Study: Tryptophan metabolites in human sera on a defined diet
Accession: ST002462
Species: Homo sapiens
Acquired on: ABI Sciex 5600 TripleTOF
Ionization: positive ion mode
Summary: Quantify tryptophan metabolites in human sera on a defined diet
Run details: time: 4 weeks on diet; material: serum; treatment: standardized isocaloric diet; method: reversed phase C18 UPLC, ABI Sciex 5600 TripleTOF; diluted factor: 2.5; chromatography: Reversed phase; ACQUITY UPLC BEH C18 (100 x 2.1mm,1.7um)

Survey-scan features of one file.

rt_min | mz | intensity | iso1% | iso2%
7.86 | 218.952 | 6.1e1 | - | -
7.86 | 108.053 | 3.9e1 | - | -
7.86 | 148.948 | 3.6e1 | - | -
7.94 | 229.166 | 1.3e2 | - | -
7.94 | 209.962 | 6.0e1 | - | -
7.94 | 138.000 | 4.8e1 | - | -
7.94 | 108.970 | 3.9e1 | - | -
7.94 | 81.058 | 3.7e1 | - | -
7.97 | 220.136 | 3.2e2 | - | -
7.97 | 100.965 | 2.9e2 | - | -
7.97 | 99.977 | 2.2e2 | - | -
7.97 | 158.018 | 1.8e2 | - | -
7.97 | 155.121 | 1.8e2 | - | -
7.97 | 100.942 | 1.5e2 | - | -
7.97 | 141.083 | 8.6e1 | - | -
8.01 | 55.011 | 2.7e2 | - | -
8.01 | 70.996 | 9.8e1 | - | -
8.01 | 85.947 | 7.4e1 | - | -
8.01 | 142.100 | 4.2e1 | - | -
8.01 | 105.963 | 4.1e1 | - | -
8.01 | 93.077 | 4.1e1 | - | -
8.01 | 228.219 | 4.1e1 | - | -
8.05 | 167.123 | 2.7e2 | - | -
8.05 | 231.203 | 2.4e2 | - | -
8.05 | 122.974 | 2.3e2 | - | -
8.05 | 107.093 | 2.0e2 | - | -
8.05 | 221.140 | 1.6e2 | - | -
8.05 | 165.078 | 1.3e2 | - | -
8.05 | 110.019 | 1.1e2 | - | -
8.05 | 184.904 | 1.1e2 | - | -
8.05 | 88.118 | 9.9e1 | - | -
8.09 | 69.998 | 2.4e2 | - | -
8.09 | 72.942 | 2.3e2 | - | -
8.09 | 109.110 | 1.9e2 | - | -
8.09 | 84.003 | 1.8e2 | - | -
8.09 | 97.961 | 1.1e2 | - | -
8.09 | 171.165 | 1.1e2 | - | -
8.09 | 279.191 | 9.2e1 | - | -
8.09 | 392.332 | 9.1e1 | - | -
8.09 | 149.073 | 6.9e1 | - | -
8.09 | 131.130 | 4.6e1 | - | -
8.09 | 74.942 | 3.8e1 | - | -
8.09 | 99.089 | 3.1e1 | - | -
8.13 | 219.197 | 3.2e2 | - | -
8.13 | 90.511 | 2.8e2 | - | -
8.13 | 85.000 | 2.0e2 | - | -
8.17 | 153.143 | 1.8e2 | - | -
8.17 | 145.968 | 1.3e2 | - | -
8.17 | 203.075 | 1.3e2 | - | -
8.17 | 178.140 | 1.1e2 | - | -
8.17 | 145.063 | 1.1e2 | - | -
8.17 | 169.140 | 9.1e1 | - | -
8.17 | 172.009 | 8.0e1 | - | -
8.17 | 154.102 | 7.1e1 | - | -
8.17 | 301.175 | 6.8e1 | - | -
8.17 | 139.088 | 6.7e1 | - | -
8.17 | 113.117 | 6.0e1 | - | -
8.17 | 255.258 | 5.9e1 | - | -
8.17 | 225.281 | 5.9e1 | - | -
8.17 | 181.140 | 5.9e1 | - | -
8.17 | 253.169 | 5.2e1 | - | -
8.17 | 87.051 | 4.3e1 | - | -
8.17 | 116.938 | 4.3e1 | - | -
8.20 | 61.011 | 1.1e2 | - | -
8.20 | 125.973 | 6.8e1 | - | -
8.20 | 369.396 | 6.7e1 | - | -
8.20 | 67.028 | 6.6e1 | - | -
8.20 | 258.916 | 6.3e1 | - | -
8.20 | 68.998 | 6.1e1 | - | -
8.20 | 116.081 | 5.2e1 | - | -
8.20 | 223.192 | 4.3e1 | - | -
8.20 | 101.067 | 4.2e1 | - | -
8.20 | 70.069 | 2.7e1 | - | -
8.24 | 215.148 | 1.7e2 | - | -
8.24 | 185.135 | 1.3e2 | - | -
8.24 | 123.110 | 8.0e1 | - | -
8.24 | 143.047 | 5.8e1 | - | -
8.28 | 197.137 | 1.1e2 | - | -
8.28 | 56.015 | 5.2e1 | - | -
8.28 | 72.086 | 3.9e1 | - | -
8.32 | 236.192 | 3.4e2 | - | -
8.32 | 156.085 | 2.5e2 | - | -
8.32 | 153.105 | 2.3e2 | - | -
8.32 | 176.108 | 2.3e2 | - | -
8.32 | 131.979 | 2.3e2 | - | -
8.32 | 113.044 | 2.1e2 | - | -
8.32 | 102.101 | 1.8e2 | - | -
8.32 | 101.972 | 1.6e2 | - | -
8.32 | 209.957 | 1.4e2 | - | -
8.32 | 181.950 | 1.3e2 | - | -
8.32 | 100.084 | 1.2e2 | - | -
8.32 | 91.511 | 9.5e1 | - | -
8.32 | 82.020 | 9.0e1 | - | -
8.32 | 132.972 | 8.6e1 | - | -
8.36 | 139.124 | 2.6e2 | - | -
8.36 | 213.132 | 1.8e2 | - | -
8.36 | 218.129 | 8.5e1 | - | -
8.43 | 161.113 | 5.2e1 | - | -
8.47 | 309.262 | 1.4e2 | - | -
8.47 | 255.151 | 7.9e1 | - | -
